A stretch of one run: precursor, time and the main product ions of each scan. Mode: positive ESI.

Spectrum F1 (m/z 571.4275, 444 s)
high [>33%]: 571.431
mid [8-33%]: 553.426
low [<8%]: 554.429 539.410 569.347 569.386 184.072 551.359 554.335 459.177 552.388 369.343 123.039 313.177 568.331 537.313 183.085 148.099

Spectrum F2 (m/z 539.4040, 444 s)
high [>33%]: 539.408
mid [8-33%]: 521.394 537.393
low [<8%]: 128.146 471.328 521.300 121.090 472.325 321.216 473.344 147.120 184.072 337.241 132.093 289.025 165.064 174.100 519.290

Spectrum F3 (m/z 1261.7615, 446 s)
high [>33%]: 366.138 204.085
mid [8-33%]: 186.073 367.142
low [<8%]: 572.526 205.087

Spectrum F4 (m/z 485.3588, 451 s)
high [>33%]: 485.364
mid [8-33%]: 483.330 483.379 482.359 256.269 442.330
low [<8%]: 411.297 189.101 361.307 419.313 135.074 228.220 437.256 264.264 365.295 115.023 465.247 312.126

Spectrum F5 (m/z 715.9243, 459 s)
high [>33%]: 204.085 264.267 186.075 381.297
mid [8-33%]: 520.514 126.051 521.512 205.089 144.064 502.495 184.071 138.052 168.062 382.293 407.165 435.322
low [<8%]: 265.267 282.274

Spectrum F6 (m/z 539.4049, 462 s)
high [>33%]: 539.404
mid [8-33%]: 521.394 537.390
low [<8%]: 522.379 522.399 537.333 519.384 256.265 519.359 140.068 522.310 168.062 142.933 159.120 284.279 148.002 301.062 283.272

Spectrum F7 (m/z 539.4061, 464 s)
high [>33%]: 539.404
mid [8-33%]: 521.395 537.392 522.400
low [<8%]: 537.319 519.377 311.291 256.265 121.059 496.355 200.941 95.083 499.317 257.265 536.426 186.080 333.204 107.081

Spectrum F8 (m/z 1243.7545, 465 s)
high [>33%]: 366.137 204.085
mid [8-33%]: 186.073 367.139 536.498
low [<8%]: 205.087 810.596

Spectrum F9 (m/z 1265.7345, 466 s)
high [>33%]: 1265.735
mid [8-33%]: 810.603 630.619
low [<8%]: 811.594 631.619 455.353 264.273 226.953 184.074 204.084 751.534 792.671 292.111 631.669 605.556 274.082 376.333 688.332

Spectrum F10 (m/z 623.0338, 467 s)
high [>33%]: 540.007 623.035
mid [8-33%]: 477.992 393.968 558.008 475.990 455.980 541.011 264.270 413.976 415.970 289.942 621.444 351.957 559.022 144.059 331.944
low [<8%]: 265.269

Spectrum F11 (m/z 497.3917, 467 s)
high [>33%]: 497.393
low [<8%]: 495.318 147.111 187.144 321.249 149.129 189.161 109.092 207.133 104.102 246.091 173.126 174.137 439.317 479.393 163.149 146.104 257.139

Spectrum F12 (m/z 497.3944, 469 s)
high [>33%]: 497.395
mid [8-33%]: 495.338 184.075
low [<8%]: 121.099 119.079 229.167 142.933 140.072 221.114 280.283 260.174 204.177 439.337 494.319 495.450 133.068 241.108 111.102

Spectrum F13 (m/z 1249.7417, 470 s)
high [>33%]: 1249.746
mid [8-33%]: 366.136 204.084
low [<8%]: 367.143 186.076 205.091 810.612 368.131 220.083 187.073 537.502 264.267 202.072 521.498 144.046 226.943 811.617 184.074

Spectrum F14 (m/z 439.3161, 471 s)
high [>33%]: 439.319
mid [8-33%]: 437.337
low [<8%]: 377.283 437.284 437.184 204.114 215.050 121.044 264.271 282.277 183.109 227.136 239.158

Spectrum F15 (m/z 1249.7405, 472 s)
high [>33%]: 1249.747
mid [8-33%]: 366.139 204.086
low [<8%]: 367.143 186.075 220.077 810.588 205.091 368.138 556.521 520.536 884.606 521.497 751.539 184.076 202.071 206.099 367.094

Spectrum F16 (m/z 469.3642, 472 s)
high [>33%]: 469.362
low [<8%]: 149.132 467.308 354.312 439.348 123.082 133.099 282.279 355.348 453.321 203.133 223.168

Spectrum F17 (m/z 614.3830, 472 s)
high [>33%]: 264.266 186.074 204.083
mid [8-33%]: 520.503 144.062 265.269 126.050 138.052 282.277 168.065 252.267
low [<8%]: 521.511 502.495 187.073 205.081 256.260

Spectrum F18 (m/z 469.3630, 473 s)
high [>33%]: 469.362
low [<8%]: 467.285 467.366 207.127 427.325 98.095 354.326 122.012 426.335 154.065 259.164 461.940 161.130 402.237

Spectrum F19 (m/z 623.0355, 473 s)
high [>33%]: 540.003 623.031 264.264 477.991
mid [8-33%]: 558.021 393.967 455.983 415.976 476.000 331.951 557.977 541.007 621.454 265.274 605.443 351.966 413.973 457.982

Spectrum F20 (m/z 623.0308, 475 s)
high [>33%]: 540.008 623.033 477.990
mid [8-33%]: 558.015 455.982 264.265 393.973 475.993 331.955 413.973 621.435 415.971 605.445 541.006 479.000 291.937 373.964 351.965

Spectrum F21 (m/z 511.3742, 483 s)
high [>33%]: 511.373
mid [8-33%]: 256.260 283.256 509.361
low [<8%]: 479.326 144.102 257.267 345.193 509.258 508.360 481.356 482.314 468.290 110.064 452.323 282.273 360.236 138.124

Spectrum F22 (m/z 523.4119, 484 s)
high [>33%]: 523.412
mid [8-33%]: 521.392 240.264 520.384 264.270 313.201
low [<8%]: 504.491 123.114 179.088 505.518 95.077 521.307 97.022 502.471 148.004 222.050 485.225 316.204

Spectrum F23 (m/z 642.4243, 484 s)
high [>33%]: 639.466 640.474 355.256
mid [8-33%]: 356.257 599.420 625.437 329.238 163.144 261.135
low [<8%]: 640.353 621.474 626.443 608.423 599.380 600.439 173.079 543.366 145.095

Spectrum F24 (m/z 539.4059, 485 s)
high [>33%]: 539.407
mid [8-33%]: 311.294 256.261 537.388 284.288
low [<8%]: 283.263 521.392 312.297 165.089 522.391 282.275 257.261 285.296 274.273 302.302 102.079 264.278 366.203

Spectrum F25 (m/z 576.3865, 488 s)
high [>33%]: 576.392
mid [8-33%]: 184.068 573.444
low [<8%]: 559.409 574.290 574.395 177.102 574.368 195.098 265.158 185.123 573.345 574.436 163.050 475.390 574.521 219.097 154.146

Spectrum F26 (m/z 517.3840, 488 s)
high [>33%]: 517.386
low [<8%]: 515.531 515.490 164.105 249.077 514.350 147.117 515.296 299.060 514.278 159.115 501.421 514.389 502.522 515.366 190.091 470.400 217.131

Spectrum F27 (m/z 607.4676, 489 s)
high [>33%]: 607.464
mid [8-33%]: 589.457 200.952 605.453 529.373 184.076 605.589
low [<8%]: 530.380 319.217 539.411 355.069 530.342 604.484 336.923 604.429 589.386 591.458 605.551

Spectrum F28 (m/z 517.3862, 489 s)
high [>33%]: 517.386
low [<8%]: 515.528 515.375 515.452 151.144 201.126 167.053 487.491 151.080 110.062 144.103 514.332 451.355 121.065 165.124 452.392 260.063 192.102

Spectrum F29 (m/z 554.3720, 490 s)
high [>33%]: 554.365 551.372 552.394
mid [8-33%]: 551.417 552.343 536.504 422.385 264.266 413.281 226.931 225.153 489.369 552.559 142.933 535.198 209.116 186.091 316.907

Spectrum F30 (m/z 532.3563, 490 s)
high [>33%]: 532.357 264.266
mid [8-33%]: 529.386 144.062 530.370 252.259 520.504 186.068 465.378 264.211 109.093 501.471 126.054 200.946 138.050 501.518 265.269 138.036

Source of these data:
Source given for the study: animalia
Acquired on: maXis
Preparation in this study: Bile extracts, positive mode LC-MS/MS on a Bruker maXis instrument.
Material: bile
Method: positive mode LC-MS/MS, maXis
Study: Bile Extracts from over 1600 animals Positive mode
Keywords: Bile Acids, Animals, Bile Salts
Repository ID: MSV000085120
